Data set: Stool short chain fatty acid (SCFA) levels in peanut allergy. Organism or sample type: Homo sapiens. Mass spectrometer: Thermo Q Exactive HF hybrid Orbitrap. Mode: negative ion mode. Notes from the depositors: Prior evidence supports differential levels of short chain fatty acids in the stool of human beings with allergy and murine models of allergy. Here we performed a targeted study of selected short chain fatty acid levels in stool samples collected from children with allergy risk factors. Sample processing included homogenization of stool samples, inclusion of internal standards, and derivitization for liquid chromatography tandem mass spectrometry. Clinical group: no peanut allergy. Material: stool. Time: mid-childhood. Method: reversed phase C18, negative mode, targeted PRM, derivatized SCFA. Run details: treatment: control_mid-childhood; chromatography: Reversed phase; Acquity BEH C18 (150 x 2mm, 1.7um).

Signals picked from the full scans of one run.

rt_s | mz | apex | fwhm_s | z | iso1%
251 | 185.0062 | 8.0e3 | 1 | - | -
251 | 323.1113 | 2.6e4 | 5 | - | -
251 | 309.8798 | 2.1e4 | 34 | - | -
251 | 445.8319 | 1.3e4 | 14 | - | -
251 | 375.8628 | 1.2e4 | 23 | - | -
251 | 297.8463 | 9.9e3 | 4 | - | -
251 | 269.9819 | 8.4e3 | 5 | - | -
251 | 300.9194 | 6.8e3 | 3 | - | -
251 | 226.8976 | 1.3e4 | 24 | - | -
251 | 324.8825 | 1.3e4 | 21 | - | -
251 | 342.8435 | 1.2e4 | 29 | - | -
251 | 254.8802 | 6.4e3 | 2 | - | -
252 | 286.9084 | 3.3e4 | 97 | - | -
252 | 227.9127 | 1.3e4 | 53 | - | -
252 | 242.8747 | 1.3e4 | 17 | - | -
252 | 269.9262 | 1.4e4 | 64 | - | -
252 | 287.9128 | 1.2e4 | 48 | - | -
252 | 174.8282 | 9.1e3 | 4 | - | -
252 | 192.8811 | 7.0e3 | 2 | - | -
252 | 314.8509 | 2.6e4 | 34 | - | -
252 | 387.8344 | 1.5e4 | 25 | - | -
252 | 199.8507 | 1.4e4 | 22 | - | -
252 | 255.9184 | 7.7e3 | 2 | - | -
253 | 235.8632 | 2.9e4 | 3 | - | -
253 | 321.9119 | 1.2e4 | 39 | - | -
253 | 161.9250 | 1.2e4 | 14 | - | -
253 | 175.9412 | 1.0e4 | 18 | - | -
253 | 423.8501 | 7.1e3 | 3 | - | -
253 | 258.8568 | 7.0e3 | 5 | - | -
253 | 207.8789 | 1.6e4 | 4 | - | -
253 | 243.9263 | 1.4e4 | 25 | - | -
253 | 359.8530 | 1.1e4 | 8 | - | -
254 | 330.8390 | 1.2e4 | 36 | - | -
254 | 191.0188 | 9.1e3 | 5 | - | -
254 | 156.9150 | 6.2e3 | 3 | - | -
254 | 202.9286 | 1.5e4 | 42 | - | -
254 | 208.8398 | 1.2e4 | 41 | - | -
254 | 197.9398 | 9.8e3 | 55 | - | -
254 | 273.8848 | 9.0e3 | 10 | - | -
254 | 255.9513 | 8.1e3 | 5 | - | -
254 | 346.8022 | 1.1e4 | 28 | - | -
254 | 359.8715 | 1.1e4 | 43 | - | -
254 | 287.7761 | 1.0e4 | 4 | - | -
254 | 372.9047 | 9.9e3 | 4 | - | -
254 | 408.0820 | 9.7e3 | 3 | - | -
254 | 235.0035 | 8.9e3 | 7 | - | -
254 | 276.8797 | 8.2e3 | 7 | - | -
255 | 353.8564 | 1.4e4 | 5 | - | -
255 | 175.8866 | 1.3e4 | 25 | - | -
255 | 222.9061 | 6.9e3 | 3 | - | -
255 | 310.1048 | 6.9e3 | 2 | - | -
255 | 307.8908 | 1.9e4 | 28 | - | -
255 | 358.8201 | 1.3e4 | 33 | - | -
255 | 267.9531 | 8.0e3 | 3 | - | -
255 | 248.8999 | 6.9e3 | 3 | - | -
255 | 301.9185 | 3.3e4 | 98 | - | -
255 | 278.8535 | 1.2e4 | 32 | - | -
255 | 358.8416 | 9.0e3 | 2 | - | -
255 | 228.9635 | 8.5e3 | 4 | - | -
255 | 190.9210 | 7.8e3 | 3 | - | -
255 | 285.0006 | 7.8e3 | 5 | - | -
255 | 264.9347 | 7.5e3 | 5 | - | -
255 | 234.8560 | 7.3e3 | 13 | - | -
256 | 273.9236 | 1.2e4 | 28 | - | -
256 | 291.0077 | 1.0e4 | 4 | - | -
256 | 345.8646 | 9.7e3 | 52 | - | -
256 | 166.9426 | 8.9e3 | 12 | - | -
256 | 191.8673 | 7.8e3 | 7 | - | -
256 | 308.9982 | 7.2e3 | 4 | - | -
256 | 207.8775 | 1.9e4 | 8 | - | -
256 | 307.1051 | 8.0e3 | 3 | - | -
256 | 289.8905 | 7.8e3 | 6 | - | -
256 | 206.9883 | 7.7e3 | 2 | - | -
256 | 207.7830 | 6.3e3 | 1 | - | -
256 | 262.8547 | 6.1e3 | 3 | - | -
256 | 235.9927 | 1.4e4 | 1 | - | -
256 | 286.8415 | 7.9e3 | 3 | - | -
256 | 231.8537 | 1.3e4 | 24 | - | -
256 | 262.8925 | 1.2e4 | 37 | - | -
256 | 369.9060 | 9.9e3 | 5 | - | -
256 | 255.9185 | 7.8e3 | 4 | - | -
256 | 423.8500 | 7.3e3 | 1 | - | -
256 | 174.8284 | 7.0e3 | 4 | - | -
256 | 163.0223 | 6.4e3 | 3 | - | -
257 | 283.9295 | 1.0e4 | 41 | - | -
257 | 191.0184 | 8.4e3 | 2 | - | -
257 | 298.9404 | 7.0e3 | 4 | - | -
257 | 157.9305 | 6.5e3 | 2 | - | -
257 | 287.9060 | 2.9e4 | 85 | - | -
257 | 216.9370 | 1.1e4 | 18 | - | -
257 | 383.8574 | 1.1e4 | 17 | - | -
257 | 179.8917 | 1.0e4 | 31 | - | -
257 | 181.8384 | 9.9e3 | 6 | - | -
257 | 329.9375 | 7.3e3 | 3 | - | -
257 | 241.7933 | 7.1e3 | 4 | - | -
257 | 153.9324 | 2.6e4 | 67 | - | -
257 | 410.8129 | 1.4e4 | 43 | - | -
257 | 164.9305 | 6.9e3 | 2 | - | -
257 | 173.8707 | 6.2e3 | 3 | - | -
258 | 292.9092 | 1.3e4 | 30 | - | -
258 | 196.9466 | 1.1e4 | 50 | - | -
258 | 176.8587 | 8.5e3 | 3 | - | -
258 | 218.8687 | 1.2e4 | 38 | - | -
258 | 239.1229 | 1.2e4 | 5 | - | -
258 | 259.9097 | 7.2e3 | 2 | - | -
258 | 355.8558 | 6.9e3 | 3 | - | -
258 | 215.8865 | 2.0e4 | 67 | - | -
258 | 301.9346 | 1.1e4 | 53 | - | -
258 | 239.1288 | 9.4e3 | 6 | - | -
258 | 161.0448 | 9.1e3 | 14 | - | -
258 | 242.8873 | 8.9e3 | 10 | - | -
258 | 247.8850 | 8.9e3 | 3 | - | -
258 | 183.9126 | 7.7e3 | 3 | - | -
258 | 259.9340 | 7.7e3 | 6 | - | -
258 | 353.8570 | 1.4e4 | 2 | - | -
258 | 237.9075 | 1.0e4 | 44 | - | -
258 | 285.0006 | 8.0e3 | 6 | - | -
258 | 154.0138 | 7.7e3 | 2 | - | -
258 | 319.8878 | 7.5e3 | 4 | - | -
258 | 191.0190 | 7.3e3 | 1 | - | -
259 | 216.8717 | 1.6e4 | 44 | - | -
259 | 162.9328 | 1.0e4 | 2 | - | -
259 | 245.1606 | 9.3e3 | 10 | - | -
259 | 327.8438 | 8.0e3 | 13 | - | -
259 | 369.8616 | 8.0e3 | 3 | - | -
259 | 174.9143 | 9.0e3 | 10 | - | -
259 | 177.9403 | 8.0e3 | 5 | - | -
259 | 255.9512 | 7.8e3 | 2 | - | -
259 | 205.7872 | 6.4e3 | 4 | - | -
259 | 207.7831 | 5.8e3 | 2 | - | -
259 | 211.9078 | 5.8e3 | 2 | - | -
259 | 424.8187 | 2.4e4 | 49 | - | -
259 | 304.9173 | 1.9e4 | 13 | - | -
259 | 488.8292 | 1.8e4 | 76 | - | -
259 | 321.9428 | 1.4e4 | 30 | - | -
259 | 232.8588 | 6.2e3 | 3 | - | -
259 | 367.8154 | 6.0e3 | 2 | - | -
260 | 159.9811 | 1.1e4 | 91 | - | -
260 | 297.8463 | 9.7e3 | 11 | - | -
260 | 159.8861 | 8.7e3 | 6 | - | -
260 | 238.8699 | 7.3e3 | 2 | - | -
260 | 411.8552 | 6.7e3 | 2 | - | -
260 | 243.8783 | 6.6e3 | 2 | - | -
260 | 309.8703 | 2.7e4 | 47 | - | -
260 | 359.8530 | 9.9e3 | 11 | - | -
260 | 372.9044 | 9.2e3 | 2 | - | -
260 | 336.8910 | 6.7e3 | 2 | - | -
260 | 399.9203 | 1.7e4 | 38 | - | -
260 | 492.8062 | 8.5e3 | 14 | - | -
260 | 156.9150 | 8.2e3 | 11 | - | -
260 | 176.8167 | 7.7e3 | 7 | - | -
260 | 367.9068 | 6.9e3 | 3 | - | -
260 | 236.9442 | 6.8e3 | 5 | - | -
261 | 351.9010 | 7.9e3 | 5 | - | -
261 | 206.9884 | 6.9e3 | 1 | - | -
261 | 218.8662 | 1.1e4 | 45 | - | -
261 | 276.8797 | 9.0e3 | 4 | - | -
261 | 306.9097 | 6.6e3 | 2 | - | -
261 | 218.9822 | 1.1e4 | 43 | - | -
261 | 308.8751 | 8.6e3 | 3 | - | -
261 | 202.9970 | 7.4e3 | 3 | - | -
261 | 228.8974 | 7.1e3 | 5 | - | -
261 | 265.9509 | 5.9e3 | 3 | - | -
261 | 353.8566 | 1.5e4 | 3 | - | -
261 | 239.8871 | 1.3e4 | 27 | - | -
261 | 344.8222 | 1.2e4 | 38 | - | -
261 | 213.1039 | 8.3e3 | 5 | - | -
261 | 248.8999 | 7.4e3 | 4 | - | -
262 | 235.8629 | 3.4e4 | 2 | - | -
262 | 174.8282 | 8.6e3 | 3 | - | -
262 | 247.8847 | 7.2e3 | 2 | - | -
262 | 227.9013 | 9.4e3 | 39 | - | -
262 | 150.9155 | 7.7e3 | 3 | - | -
262 | 248.9188 | 7.4e3 | 3 | - | -
262 | 429.8600 | 6.7e3 | 3 | - | -
262 | 255.9513 | 7.8e3 | 4 | - | -
262 | 200.9977 | 7.1e3 | 5 | - | -
262 | 285.9270 | 6.7e3 | 4 | - | -
262 | 308.9982 | 6.2e3 | 2 | - | -
262 | 173.8707 | 6.2e3 | 5 | - | -
263 | 282.9538 | 2.7e4 | 75 | - | -
263 | 194.8553 | 1.4e4 | 21 | - | -
263 | 231.8632 | 8.9e3 | 27 | - | -
263 | 255.9185 | 6.7e3 | 5 | - | -
263 | 496.2322 | 1.4e4 | 8 | - | -
263 | 353.1585 | 1.3e4 | 3 | - | -
263 | 272.9213 | 1.3e4 | 55 | - | -
263 | 321.1477 | 1.1e4 | 3 | - | -
263 | 332.9324 | 1.1e4 | 54 | - | -
263 | 228.9085 | 1.0e4 | 14 | - | -
263 | 172.8672 | 8.4e3 | 3 | - | -
263 | 369.8614 | 7.7e3 | 4 | - | -
263 | 157.9305 | 7.2e3 | 9 | - | -
263 | 162.9328 | 7.1e3 | 7 | - | -
263 | 353.8567 | 1.6e4 | 6 | - | -
263 | 240.9028 | 1.0e4 | 43 | - | -
263 | 209.9292 | 9.2e3 | 24 | - | -
263 | 174.9967 | 8.0e3 | 9 | - | -
263 | 199.9359 | 7.9e3 | 12 | - | -
263 | 241.9136 | 6.6e3 | 2 | - | -
